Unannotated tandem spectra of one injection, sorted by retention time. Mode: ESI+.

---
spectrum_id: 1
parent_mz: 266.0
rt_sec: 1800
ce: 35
mz: [249.0]
rel_int: [100.0]

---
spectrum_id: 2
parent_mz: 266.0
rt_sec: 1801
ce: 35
mz: [249.0]
rel_int: [100.0]

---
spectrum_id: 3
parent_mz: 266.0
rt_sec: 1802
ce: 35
mz: [249.1]
rel_int: [100.0]

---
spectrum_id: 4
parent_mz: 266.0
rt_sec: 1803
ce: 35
mz: [249.1]
rel_int: [100.0]

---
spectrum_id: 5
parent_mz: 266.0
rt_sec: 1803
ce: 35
mz: [249.1]
rel_int: [100.0]

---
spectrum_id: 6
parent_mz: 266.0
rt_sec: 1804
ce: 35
mz: [249.0]
rel_int: [100.0]

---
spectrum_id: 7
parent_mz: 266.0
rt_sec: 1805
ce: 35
mz: [249.1]
rel_int: [100.0]

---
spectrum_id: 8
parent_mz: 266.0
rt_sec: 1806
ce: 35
mz: [249.0]
rel_int: [100.0]

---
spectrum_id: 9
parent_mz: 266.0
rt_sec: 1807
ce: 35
mz: [249.0]
rel_int: [100.0]

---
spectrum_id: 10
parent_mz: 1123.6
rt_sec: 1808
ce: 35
mz: [994.6,995.5,1037.6,1065.6,1066.7,1067.7,1105.7,1106.7,1107.8]
rel_int: [7.4,4.7,3.5,100.0,59.4,16.5,21.3,15.8,5.1]

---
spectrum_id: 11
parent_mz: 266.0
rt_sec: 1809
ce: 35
mz: [249.1]
rel_int: [100.0]

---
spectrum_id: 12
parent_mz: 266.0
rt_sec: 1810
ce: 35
mz: [249.1]
rel_int: [100.0]

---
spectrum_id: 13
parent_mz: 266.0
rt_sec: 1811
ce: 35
mz: [249.1]
rel_int: [100.0]

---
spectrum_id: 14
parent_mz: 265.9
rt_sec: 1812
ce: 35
mz: [249.1]
rel_int: [100.0]

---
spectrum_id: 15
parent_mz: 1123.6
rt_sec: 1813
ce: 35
mz: [994.6,995.6,1037.7,1065.6,1066.6,1067.6,1095.6,1105.6,1106.7,1107.7]
rel_int: [7.3,3.3,3.7,100.0,56.6,18.3,4.6,21.6,13.8,5.7]

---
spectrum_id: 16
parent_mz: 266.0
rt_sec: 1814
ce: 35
mz: [249.2]
rel_int: [100.0]

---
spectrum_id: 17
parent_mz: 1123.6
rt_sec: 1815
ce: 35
mz: [994.6,995.6,1065.6,1066.6,1067.6,1095.7,1105.6,1106.6,1107.8]
rel_int: [6.5,4.0,100.0,60.8,16.5,3.3,22.5,15.1,4.7]

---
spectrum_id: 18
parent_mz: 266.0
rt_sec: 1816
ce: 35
mz: [249.1]
rel_int: [100.0]

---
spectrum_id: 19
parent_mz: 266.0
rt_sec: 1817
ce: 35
mz: [249.0]
rel_int: [100.0]

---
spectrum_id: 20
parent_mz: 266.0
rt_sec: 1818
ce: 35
mz: [249.0]
rel_int: [100.0]

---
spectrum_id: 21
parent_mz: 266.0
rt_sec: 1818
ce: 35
mz: [249.1]
rel_int: [100.0]

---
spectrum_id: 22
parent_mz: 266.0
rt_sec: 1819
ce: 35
mz: [249.0]
rel_int: [100.0]

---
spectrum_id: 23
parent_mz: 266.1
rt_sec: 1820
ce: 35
mz: [249.0]
rel_int: [100.0]

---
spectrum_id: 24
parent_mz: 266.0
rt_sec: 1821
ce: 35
mz: [249.1]
rel_int: [100.0]

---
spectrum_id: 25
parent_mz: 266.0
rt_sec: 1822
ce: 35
mz: [249.0]
rel_int: [100.0]

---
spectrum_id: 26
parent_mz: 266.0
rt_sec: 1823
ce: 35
mz: [249.1]
rel_int: [100.0]

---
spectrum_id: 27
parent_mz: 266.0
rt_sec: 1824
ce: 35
mz: [249.1]
rel_int: [100.0]

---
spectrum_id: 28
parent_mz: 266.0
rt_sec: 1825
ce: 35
mz: [249.1]
rel_int: [100.0]

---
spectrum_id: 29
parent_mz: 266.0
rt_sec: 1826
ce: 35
mz: [249.0]
rel_int: [100.0]

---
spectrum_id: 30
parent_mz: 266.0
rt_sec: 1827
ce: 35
mz: [249.1]
rel_int: [100.0]

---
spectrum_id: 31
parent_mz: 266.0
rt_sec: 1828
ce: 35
mz: [249.0]
rel_int: [100.0]

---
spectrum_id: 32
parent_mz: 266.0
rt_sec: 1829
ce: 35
mz: [249.0]
rel_int: [100.0]

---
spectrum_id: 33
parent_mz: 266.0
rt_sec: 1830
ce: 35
mz: [249.1]
rel_int: [100.0]

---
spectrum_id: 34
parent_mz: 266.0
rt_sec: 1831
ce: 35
mz: [249.1]
rel_int: [100.0]

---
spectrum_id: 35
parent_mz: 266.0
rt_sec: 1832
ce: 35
mz: [249.1]
rel_int: [100.0]

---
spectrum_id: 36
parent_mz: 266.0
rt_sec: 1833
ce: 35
mz: [249.0]
rel_int: [100.0]

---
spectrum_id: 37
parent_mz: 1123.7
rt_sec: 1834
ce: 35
mz: [994.6,995.6,1037.6,1065.6,1066.6,1067.6,1095.7,1105.6,1106.6,1107.7]
rel_int: [8.0,4.9,3.5,100.0,61.2,17.1,3.3,25.5,14.0,5.8]

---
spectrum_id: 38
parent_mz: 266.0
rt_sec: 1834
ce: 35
mz: [249.0]
rel_int: [100.0]

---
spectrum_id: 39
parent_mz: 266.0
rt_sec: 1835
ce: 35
mz: [249.0]
rel_int: [100.0]

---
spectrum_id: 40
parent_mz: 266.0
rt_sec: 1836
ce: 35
mz: [249.1]
rel_int: [100.0]

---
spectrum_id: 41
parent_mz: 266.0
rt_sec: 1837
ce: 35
mz: [249.0]
rel_int: [100.0]

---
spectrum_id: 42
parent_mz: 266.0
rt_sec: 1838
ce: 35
mz: [249.1]
rel_int: [100.0]

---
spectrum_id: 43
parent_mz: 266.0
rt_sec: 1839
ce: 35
mz: [249.0]
rel_int: [100.0]

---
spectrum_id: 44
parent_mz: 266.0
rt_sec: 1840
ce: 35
mz: [249.1]
rel_int: [100.0]

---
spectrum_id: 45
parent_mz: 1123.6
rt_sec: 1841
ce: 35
mz: [994.7,995.6,1037.6,1065.6,1066.6,1067.7,1105.7,1106.6,1107.8]
rel_int: [7.4,5.1,4.2,100.0,58.1,20.2,23.6,15.2,4.0]

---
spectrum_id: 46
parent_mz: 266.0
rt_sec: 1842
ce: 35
mz: [249.1]
rel_int: [100.0]

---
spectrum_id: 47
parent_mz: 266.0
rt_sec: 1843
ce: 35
mz: [249.1]
rel_int: [100.0]

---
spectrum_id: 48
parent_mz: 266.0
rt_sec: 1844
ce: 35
mz: [249.0]
rel_int: [100.0]

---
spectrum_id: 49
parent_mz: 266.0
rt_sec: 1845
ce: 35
mz: [249.1]
rel_int: [100.0]

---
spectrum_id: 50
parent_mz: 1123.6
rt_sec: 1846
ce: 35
mz: [994.6,995.6,1037.6,1065.7,1066.6,1067.6,1095.7,1105.6,1106.6,1107.7]
rel_int: [9.0,3.7,3.4,100.0,60.8,18.4,3.2,25.1,16.3,5.1]

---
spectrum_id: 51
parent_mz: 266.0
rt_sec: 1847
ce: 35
mz: [249.1]
rel_int: [100.0]

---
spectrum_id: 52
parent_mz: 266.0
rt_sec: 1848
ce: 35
mz: [249.1]
rel_int: [100.0]

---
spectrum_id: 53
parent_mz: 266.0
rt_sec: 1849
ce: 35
mz: [249.1]
rel_int: [100.0]

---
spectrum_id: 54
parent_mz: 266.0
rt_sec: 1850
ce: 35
mz: [249.1]
rel_int: [100.0]

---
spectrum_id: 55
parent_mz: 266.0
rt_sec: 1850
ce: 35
mz: [249.0]
rel_int: [100.0]

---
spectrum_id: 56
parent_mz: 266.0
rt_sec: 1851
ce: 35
mz: [249.0]
rel_int: [100.0]

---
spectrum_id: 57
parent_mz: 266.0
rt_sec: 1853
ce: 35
mz: [249.1]
rel_int: [100.0]

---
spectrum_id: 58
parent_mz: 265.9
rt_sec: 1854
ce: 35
mz: [249.0]
rel_int: [100.0]

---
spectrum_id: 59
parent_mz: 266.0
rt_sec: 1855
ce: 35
mz: [249.0]
rel_int: [100.0]

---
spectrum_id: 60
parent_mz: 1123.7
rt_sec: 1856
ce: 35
mz: [863.5,994.6,995.6,1037.6,1065.6,1066.6,1067.7,1095.6,1105.7,1106.6,1107.7]
rel_int: [3.3,6.6,4.7,3.2,100.0,57.5,16.3,3.8,24.3,14.9,5.3]

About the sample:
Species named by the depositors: Lotus japonicus
MS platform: LTQ-FT (Thermo Fisher Scientific)
Run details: tissue: stem; organism: Lotus japonicus; ecotype: B-129
Dataset: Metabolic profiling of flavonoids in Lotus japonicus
